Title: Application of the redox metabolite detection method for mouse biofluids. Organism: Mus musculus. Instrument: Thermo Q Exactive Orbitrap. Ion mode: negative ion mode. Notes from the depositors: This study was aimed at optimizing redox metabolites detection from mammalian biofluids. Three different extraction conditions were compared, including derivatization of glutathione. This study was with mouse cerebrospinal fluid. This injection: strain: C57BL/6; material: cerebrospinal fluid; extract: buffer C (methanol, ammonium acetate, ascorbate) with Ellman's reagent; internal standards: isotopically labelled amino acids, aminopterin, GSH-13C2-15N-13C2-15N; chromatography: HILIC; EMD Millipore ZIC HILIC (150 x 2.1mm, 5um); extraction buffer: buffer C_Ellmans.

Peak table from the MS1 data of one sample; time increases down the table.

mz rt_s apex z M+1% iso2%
122.968 733 1.1e5 - - -
198.987 735 3.8e5 - - -
383.987 735 3.5e5 1 16 -
121.030 735 2.9e5 - - -
197.995 737 8.4e5 - - -
129.020 739 7.5e5 1 8 -
106.996 739 7.1e5 - - -
135.030 739 3.6e5 - - -
117.020 739 2.2e5 - - -
87.009 741 1.5e5 - - -
88.004 741 1.3e5 - - -
173.010 746 4.4e5 1 10 -
90.972 746 2.2e5 - - -
110.025 746 2.2e5 - - -
76.970 746 1.9e5 - - -
105.020 746 1.5e5 - - -
197.979 748 2.2e5 - - -
99.009 748 1.7e5 - - -
394.991 748 1.5e5 - - -
394.943 748 1.3e5 - - -
306.987 755 2.4e6 1 13 8
94.981 755 2.3e6 - - -
115.004 755 1.3e6 - - -
257.983 755 1.0e6 1 14 8
135.972 755 9.0e5 - - -
91.023 755 7.0e5 - - -
135.031 755 5.1e5 - - -
571.002 755 5.0e5 - - -
351.060 755 4.8e5 - - -
145.015 755 3.7e5 - - -
116.984 755 3.6e5 - - -
426.940 755 3.5e5 1 16 -
259.986 755 3.3e5 - - -
87.009 755 2.7e5 - - -
260.994 755 2.3e5 - - -
138.021 755 2.3e5 - - -
76.971 755 2.2e5 - - -
332.065 755 2.1e5 - - -
367.054 755 1.9e5 - - -
105.020 755 1.7e5 - - -
80.966 755 1.6e5 - - -
138.987 755 1.5e5 - - -
279.000 755 1.4e5 - - -
362.996 755 1.4e5 - - -
364.993 755 1.4e5 1 40 -
416.950 755 1.2e5 - - -
276.989 755 1.2e5 - - -
275.015 755 1.1e5 - - -
172.027 757 2.6e5 1 6 -
100.986 757 2.1e5 - - -
156.944 757 1.7e5 - - -
125.025 757 1.5e5 - - -
154.948 757 1.5e5 - - -
110.026 759 2.3e5 - - -
216.017 761 9.4e5 - - -
87.010 761 1.9e5 - - -
94.982 766 2.2e6 - - -
154.016 766 1.2e6 - - -
91.023 766 6.9e5 - - -
121.031 766 2.6e5 - - -
110.026 766 2.3e5 - - -
87.046 766 1.1e5 - - -
229.961 768 2.7e5 - - -
394.942 769 2.0e5 - - -
351.061 769 1.6e5 - - -
394.948 769 1.4e5 - - -
395.003 769 1.1e5 - - -
197.999 770 3.2e5 - - -
198.016 770 2.2e5 - - -
156.945 770 1.8e5 - - -
88.005 770 1.2e5 - - -
306.987 774 8.6e5 - - -
115.004 774 6.9e5 - - -
257.983 774 3.8e5 1 12 -
351.059 774 3.7e5 - - -
426.939 774 2.5e5 1 12 14
571.003 774 2.5e5 - - -
90.972 774 2.1e5 - - -
143.977 774 1.7e5 - - -
259.986 774 1.2e5 - - -
154.016 776 9.7e5 - - -
189.006 776 7.5e5 1 7 -
187.967 776 3.5e5 - - -
347.029 776 1.7e5 1 15 -
257.984 781 1.5e6 1 10 24
426.942 781 5.7e5 1 13 13
571.004 781 4.8e5 1 22 -
359.047 781 3.9e5 - - -
351.061 781 2.7e5 - - -
260.995 781 2.4e5 - - -
128.036 781 2.2e5 - - -
100.987 781 2.0e5 - - -
101.025 781 1.8e5 - - -
229.989 781 1.7e5 - - -
276.990 781 1.7e5 - - -
364.995 781 1.6e5 - - -
350.979 781 1.4e5 - - -
321.988 781 1.3e5 - - -
332.066 781 1.1e5 - - -
362.997 781 1.1e5 - - -
89.025 783 3.7e5 - - -
177.093 783 1.8e5 - - -
80.966 783 1.5e5 - - -
105.020 783 1.5e5 - - -
94.982 785 2.1e6 - - -
115.077 785 3.1e5 - - -
110.026 785 2.2e5 - - -
127.005 785 1.1e5 - - -
169.994 787 1.8e6 - - -
138.988 787 1.4e6 - - -
152.990 787 1.2e6 - - -
115.005 787 1.2e6 - - -
571.005 787 1.2e6 1 29 -
260.996 787 8.5e5 - - -
426.942 787 8.5e5 1 21 8
229.989 787 8.0e5 - - -
321.989 787 6.0e5 - - -
359.047 787 5.4e5 - - -
364.995 787 5.3e5 1 16 -
276.990 787 5.3e5 - - -
155.002 787 5.2e5 - - -
135.032 787 5.0e5 1 6 -
143.109 787 5.0e5 - - -
138.021 787 4.3e5 - - -
110.992 787 4.2e5 - - -
351.061 787 3.9e5 1 11 -
350.979 787 3.9e5 1 18 -
155.994 787 3.6e5 - - -
145.016 787 3.4e5 - - -
277.999 787 2.8e5 - - -
87.010 787 2.8e5 - - -
275.016 787 2.6e5 - - -
416.952 787 2.5e5 - - -
362.998 787 2.3e5 - - -
165.021 787 2.2e5 - - -
122.969 787 1.5e5 - - -
365.979 787 1.5e5 - - -
410.964 787 1.4e5 - - -
332.066 787 1.4e5 - - -
101.062 787 1.4e5 - - -
279.001 787 1.1e5 - - -
275.982 787 1.1e5 - - -
381.974 787 1.0e5 - - -
198.014 790 1.4e5 - - -
100.987 792 1.9e5 - - -
99.010 792 1.5e5 - - -
80.966 792 1.4e5 - - -
90.972 794 2.2e5 - - -
76.971 794 2.1e5 - - -
306.989 796 2.5e6 1 13 9
257.984 796 1.4e6 1 16 23
115.005 796 8.8e5 - - -
91.023 796 7.8e5 - - -
157.125 796 5.3e5 - - -
571.004 796 5.0e5 - - -
191.021 796 4.7e5 - - -
89.026 796 3.8e5 - - -
351.061 796 3.7e5 - - -
426.942 796 3.7e5 - - -
138.987 796 2.5e5 - - -
128.037 796 2.2e5 - - -
117.021 796 2.0e5 - - -
260.995 796 2.0e5 - - -
110.026 796 1.9e5 - - -
276.990 796 1.7e5 - - -
155.994 796 1.4e5 - - -
229.989 796 1.3e5 - - -
332.066 796 1.3e5 - - -
275.016 796 1.2e5 - - -
364.995 796 1.2e5 - - -
367.056 796 1.2e5 - - -
362.997 796 1.2e5 - - -
321.989 796 1.1e5 - - -
143.109 803 5.0e5 - - -
90.972 803 2.2e5 - - -
80.966 803 1.7e5 - - -
135.972 805 6.2e5 - - -
147.031 805 3.1e5 - - -
117.020 805 1.9e5 - - -
76.971 805 1.8e5 - - -
222.916 805 1.6e5 - - -
175.033 809 1.9e5 - - -
153.998 811 2.8e6 - - -
169.993 811 7.1e5 - - -
135.972 811 6.6e5 - - -
260.994 811 3.5e5 1 10 -
138.987 811 2.4e5 - - -
276.988 811 2.1e5 - - -
350.977 811 1.5e5 1 17 -
416.949 811 1.4e5 1 22 -
229.987 811 1.3e5 - - -
503.984 811 1.2e5 1 28 -
155.993 811 1.2e5 - - -
110.992 811 1.2e5 - - -
257.983 813 1.9e6 1 14 9
571.000 813 7.2e5 1 24 8
259.986 813 5.9e5 - - -
426.939 813 5.1e5 1 13 11
359.044 813 3.2e5 1 12 -
321.987 813 2.4e5 - - -
364.993 813 2.2e5 1 35 -
351.059 813 2.0e5 1 25 -
277.997 813 1.5e5 - - -
373.041 813 1.2e5 - - -
375.040 813 1.1e5 - - -
362.995 813 1.1e5 - - -
94.981 814 2.1e6 - - -
91.023 814 7.0e5 - - -
154.016 814 6.2e5 - - -
115.004 814 5.6e5 - - -
135.031 814 4.3e5 1 5 -
90.972 814 2.5e5 - - -
110.025 814 2.5e5 - - -
128.036 814 2.4e5 - - -
111.009 814 2.3e5 - - -
145.015 814 1.8e5 - - -
87.009 814 1.7e5 - - -
93.035 814 1.4e5 - - -
95.981 814 1.2e5 - - -
127.004 814 1.1e5 - - -
156.944 816 2.2e5 - - -
101.025 816 1.6e5 - - -
180.959 816 1.1e5 - - -
87.046 818 1.1e5 - - -
257.982 819 1.5e6 1 15 9
259.985 819 4.8e5 - - -
260.994 819 2.9e5 1 13 7
571.001 819 2.6e5 - - -
426.939 819 2.4e5 - - -
321.986 819 2.2e5 - - -
276.988 819 1.8e5 - - -
364.993 819 1.6e5 1 21 -
350.977 819 1.3e5 - - -
277.997 819 1.1e5 - - -
89.025 820 3.5e5 - - -
790.946 822 2.3e5 - - -
115.077 825 2.8e5 - - -
394.986 825 1.5e5 - - -
94.981 831 2.0e6 - - -
91.023 831 7.3e5 - - -
157.124 831 5.5e5 - - -
129.020 831 3.9e5 - - -
135.031 831 3.6e5 - - -
147.031 831 3.3e5 - - -
115.004 831 1.6e5 - - -
153.998 833 1.1e6 - - -
154.015 833 5.0e5 - - -
172.959 833 4.8e5 - - -
100.986 833 2.0e5 - - -
265.149 833 1.2e5 1 18 -
347.028 833 1.1e5 - - -
140.979 833 1.1e5 - - -
257.984 838 2.0e6 1 15 24
790.948 838 1.2e6 1 36 -
169.993 838 7.7e5 - - -
135.972 838 5.9e5 - - -
152.990 838 4.5e5 - - -
571.003 838 4.4e5 1 25 -
426.941 838 4.3e5 1 21 14
135.030 838 4.1e5 - - -
89.025 838 3.4e5 - - -
260.995 838 2.9e5 1 8 8
229.988 838 2.4e5 - - -
155.001 838 2.4e5 - - -
177.030 838 2.3e5 - - -
138.020 838 2.1e5 - - -
321.988 838 2.0e5 - - -
276.989 838 1.8e5 - - -
275.015 838 1.8e5 - - -
350.978 838 1.7e5 - - -
145.015 838 1.7e5 - - -
80.965 838 1.7e5 - - -
110.992 838 1.6e5 - - -
362.996 838 1.5e5 - - -
87.009 838 1.4e5 - - -
101.025 838 1.4e5 - - -
332.065 838 1.3e5 - - -
277.998 838 1.2e5 - - -
351.060 839 1.2e5 - - -
99.009 840 1.4e5 - - -
105.020 843 1.5e5 - - -
91.022 844 7.2e5 - - -
147.030 844 3.4e5 1 6 -
115.004 844 2.8e5 - - -
110.025 844 2.6e5 - - -
111.009 844 2.3e5 - - -
88.004 844 1.3e5 - - -
145.099 846 2.9e5 1 7 -
99.009 849 1.4e5 - - -
122.968 849 1.2e5 - - -
91.022 853 7.0e5 - - -
156.944 853 1.9e5 - - -
396.971 853 1.3e5 - - -
115.077 855 2.9e5 - - -
117.020 858 2.0e5 - - -
154.948 863 1.8e5 - - -
229.977 863 1.7e5 - - -
306.986 864 1.7e6 1 11 8
135.971 864 6.0e5 - - -
570.999 864 2.2e5 1 21 -
260.993 864 1.2e5 - - -
138.986 864 1.2e5 - - -
351.058 864 1.1e5 - - -
416.948 864 1.1e5 - - -
790.943 866 2.8e5 1 41 23
91.022 867 7.4e5 - - -
94.981 869 2.0e6 - - -
90.972 869 2.2e5 - - -
95.980 869 1.2e5 - - -
122.968 869 1.2e5 - - -
214.000 872 7.4e5 1 8 2
257.982 875 8.0e5 1 13 9
426.939 875 3.1e5 1 20 12
259.985 875 2.5e5 - - -
364.992 875 2.3e5 1 19 -
165.020 875 1.9e5 - - -
394.940 875 1.5e5 - - -
101.061 875 1.4e5 - - -
155.001 875 1.2e5 - - -
94.981 876 2.0e6 - - -
143.108 876 4.9e5 - - -
115.077 876 2.7e5 - - -
117.020 876 2.0e5 - - -
111.009 876 2.0e5 - - -
381.971 879 5.3e5 1 12 9
395.970 881 1.9e6 - - -
306.986 881 1.0e6 - - -
257.982 881 4.3e5 - - -
426.939 881 1.7e5 1 12 -
259.985 881 1.4e5 - - -
364.992 881 1.1e5 - - -
94.981 885 2.0e6 - - -
173.105 885 2.5e5 - - -
90.972 885 2.2e5 - - -
111.009 885 2.0e5 - - -
100.986 885 1.8e5 - - -
170.010 885 1.4e5 - - -
135.030 887 3.8e5 1 7 -
154.015 887 3.2e5 - - -
115.077 887 2.8e5 - - -
147.030 887 2.7e5 - - -
183.113 887 2.6e5 - - -
121.030 887 2.4e5 - - -
154.948 887 1.5e5 - - -
89.025 888 3.1e5 - - -
80.965 888 1.5e5 - - -
213.982 891 1.4e6 1 8 6
135.971 891 5.3e5 1 2 -
172.958 891 5.3e5 - - -
378.989 891 4.4e5 - - -
110.025 891 2.0e5 - - -
117.020 893 1.8e5 - - -
89.025 896 3.4e5 - - -
135.971 897 5.6e5 - - -
128.036 897 2.3e5 1 8 -
105.020 897 1.6e5 - - -
154.948 897 1.4e5 - - -
94.981 899 1.9e6 - - -
129.020 899 3.2e5 - - -
99.009 899 1.5e5 - - -
91.022 902 7.2e5 - - -
157.124 902 5.3e5 - - -
121.030 902 2.8e5 - - -
135.030 903 3.5e5 - - -
80.965 903 1.4e5 - - -
101.025 903 1.2e5 - - -
306.987 905 1.2e6 1 11 8
257.983 905 4.5e5 1 14 29
89.025 905 3.1e5 - - -
426.940 905 1.9e5 1 17 6
76.970 905 1.9e5 - - -
364.993 905 1.2e5 1 36 -
122.968 905 1.1e5 - - -
389.477 906 1.5e5 - - -
94.981 911 1.9e6 - - -
90.972 911 2.2e5 - - -
162.961 912 1.4e5 - - -
101.025 912 1.1e5 - - -
135.030 914 3.2e5 - - -
156.944 914 1.9e5 - - -
154.948 914 1.4e5 - - -
135.030 921 3.3e5 - - -
115.077 921 3.0e5 1 9 -
111.009 921 2.0e5 - - -
141.002 921 1.3e5 - - -
129.092 921 1.2e5 - - -
154.948 924 1.5e5 - - -
89.024 932 3.2e5 - - -
121.030 932 2.8e5 - - -
143.108 933 4.9e5 - - -
110.025 933 2.1e5 - - -
306.985 935 6.3e5 1 12 9
257.981 935 2.1e5 1 13 -
426.937 935 1.2e5 - - -
115.076 935 2.8e5 - - -
89.024 936 3.1e5 - - -
363.978 938 1.3e5 1 17 -
138.020 939 1.4e5 1 9 -
90.971 942 2.3e5 - - -
94.981 944 1.9e6 - - -
